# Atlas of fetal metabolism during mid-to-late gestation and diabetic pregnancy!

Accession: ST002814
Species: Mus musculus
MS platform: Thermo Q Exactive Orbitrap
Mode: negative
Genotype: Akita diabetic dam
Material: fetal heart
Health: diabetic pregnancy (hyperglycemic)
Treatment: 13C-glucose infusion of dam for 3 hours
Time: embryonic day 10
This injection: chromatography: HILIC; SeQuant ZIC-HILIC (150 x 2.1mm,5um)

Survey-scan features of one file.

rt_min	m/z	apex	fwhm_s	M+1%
10.62	184.9523	3.3e4	94	-
10.62	96.9650	3.2e4	17	-
10.62	412.8538	3.1e4	14	-
10.62	136.9517	2.9e4	27	-
10.62	294.8869	2.4e4	14	-
10.62	174.9079	2.3e4	28	-
10.62	120.9369	1.9e4	21	-
10.62	306.9986	1.8e4	41	-
10.62	236.1738	1.7e4	335	-
10.62	105.9349	1.5e4	300	-
10.62	143.0117	1.4e4	325	-
10.62	295.9255	1.3e4	17	86
10.62	118.9032	1.3e4	336	-
10.62	156.9389	1.3e4	77	-
10.62	358.8782	1.2e4	17	-
10.68	336.8589	2.5e5	17	-
10.68	232.8834	1.8e5	21	-
10.68	308.0483	1.6e5	27	-
10.68	96.9484	1.4e5	10	-
10.68	218.9049	1.3e5	21	-
10.68	254.8945	1.1e5	14	-
10.68	176.9164	1.1e5	17	-
10.68	238.8918	9.7e4	21	-
10.68	97.9584	9.6e4	21	-
10.68	152.9168	9.1e4	24	-
10.68	96.9557	8.8e4	17	-
10.68	314.8646	7.3e4	14	-
10.68	96.9334	7.2e4	21	-
10.68	330.8515	6.9e4	17	-
10.68	96.9621	6.8e4	21	-
10.68	131.0340	6.6e4	49	-
10.68	314.8865	6.1e4	21	-
10.68	352.8331	5.3e4	17	-
10.68	218.9441	4.8e4	24	-
10.68	296.9220	4.7e4	24	-
10.68	232.8747	4.7e4	21	-
10.68	134.9151	4.5e4	24	-
10.68	96.9849	4.4e4	21	-
10.68	184.9331	3.9e4	76	-
10.68	374.8995	3.4e4	24	-
10.68	427.9961	3.3e4	17	-
10.68	434.8366	3.0e4	14	-
10.68	254.8569	3.0e4	14	-
10.68	238.8791	2.9e4	17	-
10.68	218.9134	2.8e4	21	-
10.68	217.9087	2.6e4	14	-
10.68	358.8401	2.6e4	14	-
10.68	273.0022	2.2e4	14	-
10.68	374.8535	2.2e4	14	-
10.68	352.8428	2.1e4	24	-
10.68	356.8888	2.1e4	17	-
10.68	117.0547	1.8e4	107	-
10.68	320.8834	1.6e4	14	-
10.68	128.0708	1.5e4	73	-
10.68	286.0042	1.4e4	24	-
10.68	131.0705	1.4e4	335	-
10.68	217.9480	1.3e4	14	-
10.68	310.0440	1.3e4	14	-
10.73	158.9337	1.1e5	28	-
10.73	336.8686	8.1e4	27	-
10.73	272.9147	7.7e4	27	-
10.73	136.9391	6.7e4	28	-
10.73	254.8662	4.4e4	24	-
10.73	442.0173	3.9e4	21	-
10.73	288.9875	3.8e4	21	-
10.73	176.9322	3.5e4	24	-
10.73	96.9459	3.2e4	24	-
10.73	260.8735	2.9e4	21	-
10.73	175.9366	2.6e4	24	-
10.73	180.9423	2.0e4	21	-
10.73	214.9171	1.4e4	21	-
10.79	216.9185	2.5e5	31	-
10.79	111.0077	2.3e5	21	13
10.79	482.9616	2.2e5	24	16
10.79	85.0284	1.4e5	21	-
10.79	252.9150	1.0e5	28	-
10.79	238.9010	7.2e4	28	-
10.79	504.9295	5.6e4	24	36
10.79	254.9914	4.9e4	17	-
10.79	282.0294	4.3e4	21	-
10.79	192.9095	3.3e4	28	-
10.79	224.9063	3.1e4	21	-
10.79	86.0236	2.9e4	59	-
10.79	290.9680	2.9e4	17	-
10.79	166.9979	2.8e4	21	-
10.79	158.0088	2.5e4	52	-
10.79	358.8504	2.4e4	21	-
10.79	312.8929	2.3e4	45	-
10.79	330.0301	2.0e4	28	-
10.79	330.8615	1.7e4	24	-
10.79	184.9267	1.7e4	128	-
10.79	402.9949	1.4e4	14	-
10.79	220.8900	1.4e4	17	-
10.79	100.0215	1.4e4	288	-
10.79	374.8633	1.2e4	24	-
10.79	222.0154	1.2e4	28	-
10.79	242.9047	1.2e4	21	-
10.85	348.9030	9.8e4	17	-
10.85	187.0243	8.3e4	21	-
10.85	271.9253	4.2e4	17	-
10.85	336.8783	4.1e4	21	-
10.85	272.9224	3.6e4	17	-
10.85	251.9620	3.5e4	24	-
10.85	260.8832	2.5e4	28	-
10.85	294.8963	2.3e4	28	-
10.85	224.0199	2.2e4	21	-
10.85	330.8924	2.1e4	24	-
10.85	372.9709	1.7e4	32	-
10.85	125.0235	1.5e4	31	-
10.90	209.0089	2.8e5	14	-
10.90	189.0400	1.3e5	21	-
10.90	155.0090	6.1e4	21	-
10.90	272.8836	5.7e4	10	-
10.90	219.0509	5.0e4	17	-
10.90	262.0572	4.8e4	17	-
10.90	354.0616	4.2e4	17	-
10.90	237.0253	3.7e4	14	-
10.90	217.0353	2.7e4	38	-
10.90	135.0290	1.5e4	38	-
10.97	136.0143	8.2e4	21	-
10.97	157.0135	6.8e4	17	-
10.97	604.0705	3.8e4	17	-
10.97	189.1242	3.3e4	21	-
10.97	234.9137	3.2e4	46	-
10.97	262.9536	2.5e4	21	-
10.97	207.0149	2.3e4	25	-
10.97	139.0062	2.1e4	256	-
10.97	181.0139	2.0e4	21	-
10.97	155.0204	1.6e4	14	-
10.97	173.0448	1.4e4	70	-
10.97	184.0608	1.3e4	163	-
11.02	174.9464	2.5e5	63	-
11.02	216.9282	1.5e5	49	-
11.02	252.9245	9.6e4	49	-
11.02	254.9133	5.9e4	56	-
11.02	336.8879	3.0e4	35	-
11.02	330.9020	2.7e4	28	-
11.02	154.0138	2.2e4	14	-
11.02	204.0149	1.9e4	14	-
11.02	348.9127	1.9e4	21	-
11.02	292.9240	1.8e4	35	-
11.02	244.0464	1.6e4	17	-
11.02	170.0817	1.5e4	315	-
11.02	313.0162	1.5e4	14	-
11.02	356.8613	1.4e4	28	-
11.02	175.9460	1.4e4	56	-
11.02	296.0086	1.3e4	38	-
11.02	358.8876	1.2e4	28	-
11.08	118.9506	1.4e5	74	-
11.08	205.0350	1.0e5	21	-
11.08	305.0483	9.5e4	21	-
11.08	170.9963	8.8e4	253	-
11.08	136.9612	8.4e4	71	-
11.08	251.0416	7.8e4	25	-
11.08	154.9647	5.1e4	21	-
11.08	180.9517	4.0e4	74	-
11.08	189.0728	3.6e4	25	-
11.08	182.9459	3.6e4	67	-
11.08	238.9105	3.6e4	63	-
11.08	260.8926	3.2e4	60	-
11.08	171.0743	3.1e4	25	-
11.08	285.1548	3.0e4	17	-
11.08	195.9919	2.9e4	17	-
11.08	220.8995	2.8e4	53	-
11.08	205.0506	2.3e4	25	-
11.08	251.0292	2.2e4	25	-
11.08	227.0705	2.2e4	21	-
11.08	273.0238	2.1e4	25	-
11.08	271.0229	2.0e4	21	-
11.08	371.0005	1.8e4	17	-
11.08	267.0068	1.7e4	21	-
11.08	408.8913	1.6e4	90	-
11.08	161.0926	1.4e4	21	-
11.08	232.9025	1.4e4	46	-
11.08	160.0243	1.3e4	52	-
11.14	304.0791	1.7e5	18	10
11.14	183.0039	1.7e5	17	-
11.14	139.0140	1.5e5	21	-
11.14	158.9433	1.4e5	67	-
11.14	173.9570	6.7e4	87	-
11.14	196.9286	5.6e4	64	-
11.14	235.9536	4.6e4	67	-
11.14	338.9890	2.9e4	46	-
11.14	276.8955	2.8e4	46	-
11.14	481.9777	2.8e4	31	-
11.14	240.8900	2.7e4	53	-
11.14	411.0902	2.4e4	67	-
11.14	203.0192	2.3e4	35	-
11.14	343.0639	2.1e4	46	-
11.14	428.0170	1.7e4	39	-
11.14	96.9791	1.5e4	45	-
11.14	313.9314	1.3e4	57	-
11.14	316.8886	1.2e4	42	-
11.14	312.1725	1.2e4	287	-
11.20	183.0292	9.6e4	25	-
11.20	154.9465	7.5e4	90	-
11.20	139.9981	7.3e4	21	-
11.20	136.9487	7.1e4	74	15
11.20	286.0136	4.9e4	64	-
11.20	182.9958	4.5e4	39	-
11.20	236.9215	2.8e4	64	-
11.20	187.1198	2.5e4	21	-
11.20	264.9087	2.4e4	60	-
11.20	167.9436	2.1e4	60	-
11.20	208.9345	1.9e4	42	-
11.20	307.9957	1.8e4	60	-
11.20	95.0041	1.6e4	56	-
11.20	312.0116	1.4e4	57	-
11.20	194.1033	1.3e4	28	-
11.26	224.9157	7.5e4	64	-
11.26	152.9263	7.3e4	71	-
11.26	192.9192	6.5e4	67	-
11.26	174.9541	3.9e4	90	-
11.26	174.9174	3.5e4	67	-
11.26	193.0262	2.5e4	39	-
11.26	134.9246	2.2e4	74	-
11.26	238.8975	2.0e4	50	-
11.26	274.9068	1.9e4	57	-
11.26	216.9157	1.8e4	42	-
11.26	230.9044	1.6e4	60	-
11.26	195.0508	1.5e4	91	-
11.26	280.8736	1.4e4	60	-
11.32	94.9919	7.4e4	76	-
11.32	232.9247	7.1e4	46	-
11.32	304.0614	4.4e4	18	-
11.32	422.0881	4.2e4	18	-
11.32	258.8921	2.9e4	60	-
11.32	279.0733	2.5e4	18	-
11.32	148.9611	2.0e4	64	-
11.32	94.9693	1.8e4	60	-
11.32	310.9024	1.6e4	53	-
11.32	278.8908	1.6e4	49	-
11.32	207.0042	1.3e4	46	-
11.32	165.9427	1.3e4	67	-
11.37	182.9358	1.0e5	66	-
11.37	464.0984	8.3e4	18	30
11.37	222.9150	6.0e4	60	-
11.37	159.1132	6.0e4	21	-
11.37	467.1086	2.4e4	14	-
11.37	223.0243	2.0e4	14	-
11.37	312.9034	1.6e4	70	-
11.37	166.9649	1.4e4	21	-
11.44	198.0153	7.3e4	21	-
11.44	176.9415	6.6e4	67	-
11.44	116.9820	3.5e4	25	-
11.44	126.0300	3.2e4	21	-
11.44	214.9393	2.5e4	64	-
11.44	189.0038	2.4e4	21	-
11.44	244.9060	1.7e4	60	-
11.44	247.0462	1.4e4	38	-
11.44	258.9036	1.2e4	50	-
11.49	249.0255	1.4e5	18	-
11.49	228.9319	4.2e4	60	-
11.49	246.9300	2.7e4	53	-
11.49	242.9141	1.7e4	57	-
11.49	156.0295	1.5e4	32	-
11.49	282.9066	1.5e4	53	-
11.49	150.9373	1.4e4	53	-
11.55	386.0344	2.0e4	28	-
11.55	140.0708	1.7e4	159	-
11.62	94.9919	9.9e4	18	-
11.62	601.0107	8.8e4	22	30
11.62	582.0375	6.6e4	18	32
11.62	585.0478	6.0e4	18	-
11.62	289.0105	3.8e4	18	26
11.62	622.9934	3.5e4	18	-
11.62	315.8488	2.2e4	22	-
11.62	698.9881	1.9e4	15	-
11.62	402.9951	1.7e4	14	-
11.62	314.8481	1.6e4	18	-
11.62	320.8510	1.5e4	14	-
11.67	129.0184	3.4e5	22	6
11.67	240.8710	2.0e5	22	-
11.67	173.0086	1.9e5	18	8
11.67	238.8702	1.4e5	22	-
11.67	237.8713	1.4e5	22	-
11.67	234.8722	1.1e5	22	-
11.67	239.8716	7.7e4	22	-
11.67	242.8730	7.7e4	22	-
11.67	236.8703	7.3e4	22	-
11.67	162.8927	5.4e4	22	-
11.67	160.8919	3.8e4	22	-
11.67	156.8941	3.7e4	22	-
11.67	197.0089	3.5e4	22	-
11.67	159.8932	3.4e4	22	-
11.67	318.8485	3.4e4	22	-
11.67	127.0139	3.2e4	22	-
11.67	316.8479	2.8e4	25	-
11.67	158.8924	2.3e4	18	-
11.67	161.8933	2.2e4	25	-
11.67	164.8948	2.0e4	25	-
11.67	317.8485	1.6e4	14	-
11.67	312.8497	1.5e4	22	-
11.67	272.0193	1.4e4	60	-
11.67	188.9542	1.4e4	39	-
11.73	180.9576	4.8e4	64	-
11.73	163.9983	4.6e4	25	-
11.73	183.0039	4.4e4	25	-
11.73	338.8867	2.0e4	104	-
11.73	132.9834	1.7e4	53	-
11.73	194.9518	1.7e4	50	-
11.73	400.8620	1.6e4	53	-
11.73	142.9623	1.4e4	57	-
11.73	360.8884	1.3e4	29	-
11.79	233.0303	5.8e4	21	-
11.79	360.8694	1.9e4	63	-
11.79	145.0134	1.9e4	28	-
11.79	158.9752	1.7e4	64	-
11.79	172.9168	1.5e4	64	-
11.79	378.8802	1.5e4	57	-
11.85	156.0043	1.1e5	21	-
11.85	390.9527	3.6e4	21	-
11.85	112.0142	2.3e4	24	-
11.85	521.9835	2.0e4	34	-
11.85	450.0829	1.7e4	14	-
11.85	127.0392	1.3e4	56	-
11.91	323.1463	1.4e5	24	-
11.91	171.0292	3.7e4	21	-
11.91	345.1281	2.4e4	24	-
11.91	485.1991	2.1e4	21	-
11.91	203.0192	1.4e4	21	-
11.96	265.0456	4.5e4	34	-
11.96	281.0224	3.5e4	34	-
11.96	327.0322	2.2e4	27	-
11.96	305.0377	2.0e4	30	-
11.96	321.0148	1.8e4	34	-
12.02	154.0613	7.3e4	27	-
12.02	287.0395	7.1e4	30	-
12.02	385.0163	3.6e4	27	-
12.02	356.8981	3.2e4	100	-
12.02	145.0911	3.1e4	17	-
12.02	447.0088	2.9e4	30	-
12.02	321.0603	2.7e4	20	-
12.02	118.0500	2.6e4	48	-
12.02	114.9331	2.4e4	71	-
12.02	204.0148	2.3e4	17	-
12.02	340.1845	2.2e4	23	-
12.02	303.0134	1.8e4	30	-
12.02	423.0377	1.6e4	30	-
12.02	252.0820	1.5e4	26	-
12.02	357.0276	1.5e4	30	-
12.02	428.9978	1.4e4	20	-
12.02	449.1083	1.3e4	20	-
12.08	265.0575	3.7e5	23	6
12.08	313.1862	3.5e5	23	14
12.08	185.0902	3.0e5	23	7
12.08	169.0976	2.3e5	41	10
12.08	203.0884	1.5e5	34	11
12.08	219.0662	1.4e5	30	6
12.08	229.0805	1.3e5	23	-
12.08	241.0862	1.0e5	23	-
12.08	331.1842	9.0e4	20	19
12.08	251.0627	6.9e4	23	-
12.08	291.0556	5.9e4	23	-
12.08	433.1448	5.6e4	20	-
12.08	243.0815	5.6e4	30	-
12.08	278.9210	5.5e4	100	-
12.08	269.0736	5.3e4	23	-
12.08	347.1614	5.0e4	20	-
12.08	345.0601	4.7e4	26	-
12.08	371.1766	4.6e4	20	-
12.08	223.0879	4.5e4	26	-
12.08	243.0752	4.4e4	23	-
12.08	356.1867	4.1e4	23	-
12.08	212.0887	3.8e4	34	-
12.08	353.1787	3.8e4	17	-
12.08	115.9197	3.7e4	26	-
12.08	291.2045	3.7e4	17	-
12.08	411.1505	3.6e4	23	-
12.08	281.0313	3.5e4	26	-
12.08	413.1329	3.3e4	23	-
12.08	146.0945	3.1e4	23	-
12.08	245.0238	3.0e4	23	-
12.08	334.1422	2.9e4	26	-
12.08	397.0412	2.8e4	20	-
12.08	427.1285	2.8e4	23	-
12.08	351.1833	2.7e4	20	-
12.08	269.0614	2.5e4	30	-
12.08	267.0368	2.4e4	26	-
12.08	419.1505	2.4e4	20	-
12.08	453.1257	2.1e4	23	-
12.08	343.0352	2.0e4	30	-
12.08	199.0694	1.8e4	23	-
12.08	524.9864	1.8e4	23	-
12.08	301.0654	1.8e4	30	-
12.08	327.0497	1.7e4	20	-
12.08	476.1457	1.6e4	23	-
12.08	455.1273	1.6e4	17	-
12.08	445.0200	1.4e4	27	-
12.08	201.0643	1.3e4	20	-
12.08	307.0293	1.3e4	20	-
12.08	188.0924	1.3e4	68	-
12.14	285.0385	6.4e4	34	-
12.14	427.0086	3.2e4	26	-
12.14	145.1152	2.7e4	20	-
12.14	245.0548	2.6e4	23	-
12.14	349.0315	2.6e4	23	-
12.14	238.1086	2.3e4	376	-
12.14	351.0102	2.2e4	37	-
12.14	433.1318	1.9e4	23	-
